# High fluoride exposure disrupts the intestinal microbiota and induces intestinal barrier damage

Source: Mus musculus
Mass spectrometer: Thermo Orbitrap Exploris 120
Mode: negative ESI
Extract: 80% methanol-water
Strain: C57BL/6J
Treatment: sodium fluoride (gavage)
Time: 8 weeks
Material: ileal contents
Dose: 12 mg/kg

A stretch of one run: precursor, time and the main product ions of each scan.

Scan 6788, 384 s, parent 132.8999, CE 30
STRONG [>15%]: 100.933 / 115.920 / 132.900.

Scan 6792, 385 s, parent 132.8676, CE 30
STRONG [>15%]: 100.933 / 115.920 / 132.868.

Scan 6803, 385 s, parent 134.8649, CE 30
STRONG [>15%]: 134.894. WEAK [<15%]: 134.868 / 134.916 / 134.921.

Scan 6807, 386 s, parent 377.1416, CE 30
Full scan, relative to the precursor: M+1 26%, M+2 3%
STRONG [>15%]: 84.939 / 99.926 / 100.926 / 100.934 / 101.934 / 116.928 / 117.929 / 316.144 / 342.122 / 360.133. WEAK [<15%]: 85.939 / 268.070 / 291.064 / 298.134 / 309.075 / 334.154 / 340.108 / 377.142.

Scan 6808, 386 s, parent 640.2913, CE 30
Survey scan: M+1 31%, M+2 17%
STRONG [>15%]: 116.928. WEAK [<15%]: 361.141.

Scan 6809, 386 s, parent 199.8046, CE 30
STRONG [>15%]: 162.839 / 164.836 / 199.805. WEAK [<15%]: 66.926 / 99.926 / 150.018.

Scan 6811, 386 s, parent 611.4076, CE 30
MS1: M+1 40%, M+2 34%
STRONG [>15%]: 100.933 / 116.928 / 200.857 / 237.222 / 282.280 / 308.295 / 465.302 / 540.154 / 550.423 / 551.426 / 564.534 / 565.539. WEAK [<15%]: 78.959 / 113.025 / 236.925 / 263.238 / 265.254 / 283.264 / 295.227 / 309.298 / 313.239 / 324.292 / 466.305 / 532.509 / 534.524 / 535.525 / 551.327 / 573.451.

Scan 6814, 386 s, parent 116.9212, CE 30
STRONG [>15%]: 99.926.

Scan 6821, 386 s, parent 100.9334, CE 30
STRONG [>15%]: 100.933. WEAK [<15%]: 99.926.

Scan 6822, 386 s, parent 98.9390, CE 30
STRONG [>15%]: 98.939. WEAK [<15%]: 97.931.

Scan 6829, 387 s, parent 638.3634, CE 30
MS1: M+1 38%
STRONG [>15%]: 277.217 / 360.139 / 361.145 / 638.367. WEAK [<15%]: 99.926 / 100.933 / 112.985 / 114.934 / 342.129 / 343.135.

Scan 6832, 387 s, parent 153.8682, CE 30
STRONG [>15%]: 153.868.
